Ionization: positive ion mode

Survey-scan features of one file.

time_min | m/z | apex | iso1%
3.38 | 939.953 | 1.7e4 | -
3.38 | 341.130 | 3.5e3 | -
3.38 | 998.946 | 1.1e4 | -
3.38 | 697.342 | 7.6e3 | 104
3.38 | 530.315 | 3.4e3 | -
3.39 | 537.796 | 1.4e4 | 52
3.39 | 940.181 | 1.3e4 | -
3.39 | 431.195 | 3.8e3 | -
3.40 | 509.139 | 1.6e4 | 24
3.40 | 463.142 | 1.5e4 | 20
3.40 | 377.181 | 1.4e4 | 18
3.40 | 857.371 | 1.3e4 | -
3.40 | 447.387 | 1.2e4 | -
3.40 | 855.373 | 1.1e4 | -
3.40 | 389.208 | 7.3e3 | -
3.40 | 922.506 | 4.3e3 | -
3.41 | 126.127 | 1.3e4 | -
3.41 | 427.666 | 1.1e4 | -
3.41 | 526.129 | 6.7e3 | -
3.41 | 451.163 | 5.3e3 | -
3.41 | 830.353 | 4.1e3 | -
3.41 | 532.144 | 3.8e3 | -
3.41 | 335.174 | 3.5e3 | -
3.42 | 933.121 | 6.4e3 | -
3.42 | 812.418 | 5.2e3 | -
3.42 | 388.193 | 1.3e4 | -
3.42 | 388.690 | 5.4e3 | -
3.42 | 654.345 | 4.7e3 | -
3.42 | 654.145 | 4.6e3 | -
3.42 | 586.530 | 4.5e3 | 84
3.42 | 781.701 | 3.5e3 | 132
3.43 | 203.063 | 1.2e4 | 16
3.43 | 817.421 | 3.8e3 | -
3.43 | 236.999 | 5.3e3 | -
3.44 | 873.939 | 1.1e4 | 113
3.44 | 805.586 | 7.8e3 | -
3.44 | 805.788 | 6.0e3 | -
3.44 | 595.616 | 5.4e3 | 101
3.44 | 583.292 | 4.5e3 | -
3.44 | 446.966 | 4.0e3 | -
3.44 | 707.953 | 1.3e4 | 113
3.44 | 637.867 | 7.7e3 | -
3.44 | 638.360 | 6.9e3 | -
3.44 | 805.190 | 6.1e3 | -
3.44 | 695.297 | 5.0e3 | 89
3.44 | 695.641 | 5.0e3 | -
3.45 | 255.945 | 1.2e4 | -
3.45 | 540.955 | 3.6e3 | -
3.45 | 540.702 | 3.6e3 | -
3.46 | 257.979 | 4.0e3 | -
3.46 | 616.107 | 3.5e3 | -
3.46 | 615.903 | 5.8e3 | -
3.46 | 218.974 | 3.9e3 | -
3.46 | 696.808 | 3.4e3 | 63
3.47 | 573.279 | 1.3e4 | 52
3.47 | 395.174 | 1.1e4 | 53
3.47 | 592.252 | 8.6e3 | 54
3.47 | 584.268 | 5.6e3 | 74
3.47 | 282.903 | 3.2e3 | -
3.48 | 588.828 | 5.5e3 | -
3.48 | 747.398 | 3.5e3 | -
3.48 | 256.954 | 3.3e3 | -
3.48 | 600.306 | 3.2e3 | -
3.48 | 720.036 | 1.0e4 | -
3.48 | 304.248 | 8.7e3 | -
3.48 | 720.372 | 6.4e3 | -
3.48 | 393.178 | 3.3e3 | -
3.49 | 414.186 | 4.2e3 | 37
3.49 | 748.388 | 3.6e3 | 70
3.49 | 824.130 | 4.1e3 | 135
3.49 | 789.415 | 3.4e3 | -
3.49 | 628.088 | 3.3e3 | -
3.50 | 737.388 | 5.1e3 | 84
3.50 | 199.187 | 4.7e3 | -
3.50 | 126.991 | 4.7e3 | -
3.50 | 255.945 | 1.3e4 | -
3.50 | 331.209 | 8.8e3 | 17
3.50 | 73.532 | 3.4e3 | -
3.51 | 737.397 | 5.0e3 | 41
3.51 | 98.983 | 4.5e3 | -
3.51 | 183.077 | 3.4e3 | -
3.51 | 435.220 | 3.3e3 | -
3.52 | 318.879 | 1.3e4 | -
3.52 | 231.908 | 8.2e3 | -
3.52 | 280.096 | 7.1e3 | -
3.52 | 273.955 | 6.6e3 | -
3.52 | 239.966 | 8.3e3 | 19
3.52 | 176.554 | 4.4e3 | -
3.52 | 90.526 | 3.8e3 | -
3.52 | 241.976 | 3.1e3 | -
3.53 | 520.247 | 4.5e3 | 73
3.53 | 827.832 | 7.2e3 | -
3.54 | 827.626 | 6.6e3 | -
3.54 | 177.951 | 5.3e3 | -
3.54 | 827.420 | 4.8e3 | -
3.54 | 689.689 | 4.4e3 | -
3.54 | 171.148 | 2.0e4 | 9
3.54 | 707.626 | 4.5e3 | -
3.54 | 282.903 | 3.4e3 | -
3.55 | 544.027 | 6.0e3 | 37
3.55 | 543.774 | 4.6e3 | 109
3.55 | 724.695 | 4.0e3 | 140
3.55 | 678.984 | 5.2e3 | -
3.55 | 719.375 | 3.9e3 | 110
3.56 | 678.576 | 6.9e3 | -
3.56 | 678.773 | 6.8e3 | -
3.56 | 689.875 | 6.7e3 | -
3.56 | 847.958 | 6.0e3 | 63
3.56 | 843.218 | 5.6e3 | -
3.56 | 843.021 | 5.5e3 | -
3.56 | 678.970 | 5.1e3 | -
3.56 | 842.817 | 4.8e3 | -
3.56 | 690.134 | 4.8e3 | -
3.56 | 847.708 | 4.2e3 | 130
3.56 | 554.263 | 3.8e3 | 63
3.56 | 678.369 | 3.7e3 | -
3.56 | 843.424 | 3.5e3 | -
3.56 | 743.717 | 3.3e3 | -
3.56 | 919.898 | 8.0e3 | -
3.56 | 919.650 | 5.0e3 | 169
3.56 | 635.978 | 4.4e3 | 108
3.56 | 929.392 | 3.2e3 | 72
3.57 | 779.397 | 1.5e4 | 110
3.57 | 648.767 | 8.6e3 | 53
3.57 | 877.955 | 6.2e3 | 104
3.57 | 231.904 | 6.0e3 | -
3.57 | 594.543 | 5.2e3 | -
3.57 | 613.997 | 4.5e3 | 105
3.57 | 590.292 | 4.2e3 | -
3.57 | 594.290 | 4.2e3 | 104
3.57 | 921.001 | 4.0e3 | 86
3.57 | 626.645 | 3.9e3 | 104
3.57 | 535.283 | 3.3e3 | -
3.57 | 126.988 | 4.3e3 | -
3.57 | 792.386 | 3.3e3 | -
3.57 | 737.350 | 3.3e3 | -
3.57 | 629.799 | 3.2e3 | -
3.58 | 184.002 | 1.4e4 | -
3.59 | 640.980 | 6.3e3 | 103
3.59 | 273.951 | 4.0e3 | -
3.59 | 758.561 | 3.5e3 | -
3.60 | 698.599 | 3.2e3 | -
3.60 | 476.906 | 1.7e4 | 76
3.60 | 714.856 | 1.4e4 | 72
3.60 | 613.344 | 9.1e3 | 72
3.60 | 725.844 | 5.0e3 | 76
3.60 | 970.422 | 4.0e3 | 92
3.60 | 718.364 | 3.8e3 | -
3.60 | 489.557 | 3.7e3 | -
3.60 | 734.329 | 3.4e3 | -
3.60 | 698.367 | 3.4e3 | -
3.61 | 706.871 | 1.5e4 | 78
3.61 | 723.514 | 1.1e4 | -
3.61 | 885.166 | 1.0e4 | 73
3.61 | 723.711 | 1.0e4 | -
3.61 | 723.919 | 7.9e3 | -
3.61 | 724.113 | 6.7e3 | -
3.61 | 903.881 | 6.6e3 | 82
3.61 | 900.647 | 6.5e3 | -
3.61 | 884.909 | 5.9e3 | -
3.61 | 720.519 | 5.1e3 | -
3.61 | 890.406 | 4.7e3 | -
3.61 | 720.314 | 4.2e3 | -
3.61 | 866.901 | 3.9e3 | -
3.61 | 584.816 | 3.6e3 | -
3.61 | 771.907 | 3.2e3 | 117
3.61 | 825.442 | 3.2e3 | -
3.61 | 894.398 | 1.9e4 | 80
3.61 | 904.386 | 1.4e4 | -
3.61 | 904.141 | 1.2e4 | 75
3.61 | 885.413 | 1.1e4 | -
3.61 | 890.906 | 9.7e3 | -
3.61 | 890.651 | 8.3e3 | 38
3.61 | 900.392 | 7.9e3 | -
3.61 | 139.990 | 6.5e3 | -
3.61 | 723.314 | 6.2e3 | 50
3.61 | 607.552 | 5.4e3 | 49
3.61 | 607.301 | 5.0e3 | 91
3.61 | 720.720 | 3.7e3 | -
3.61 | 866.158 | 3.6e3 | 128
3.61 | 584.568 | 3.6e3 | -
3.61 | 913.878 | 3.5e3 | 76
3.61 | 913.633 | 3.3e3 | -
3.61 | 998.491 | 3.3e3 | -
3.61 | 619.339 | 3.2e3 | -
3.62 | 149.059 | 1.5e4 | -
3.62 | 295.049 | 4.3e3 | -
3.63 | 868.752 | 7.2e3 | 164
3.63 | 517.465 | 6.8e3 | -
3.63 | 525.653 | 6.8e3 | -
3.63 | 651.817 | 5.4e3 | 123
3.63 | 517.663 | 4.8e3 | -
3.63 | 522.056 | 4.7e3 | -
3.63 | 532.843 | 3.9e3 | -
3.63 | 525.850 | 3.6e3 | -
3.63 | 886.721 | 3.3e3 | 145
3.63 | 525.455 | 1.3e4 | -
3.63 | 874.077 | 1.2e4 | 158
3.63 | 652.067 | 8.2e3 | 56
3.63 | 665.549 | 8.1e3 | 46
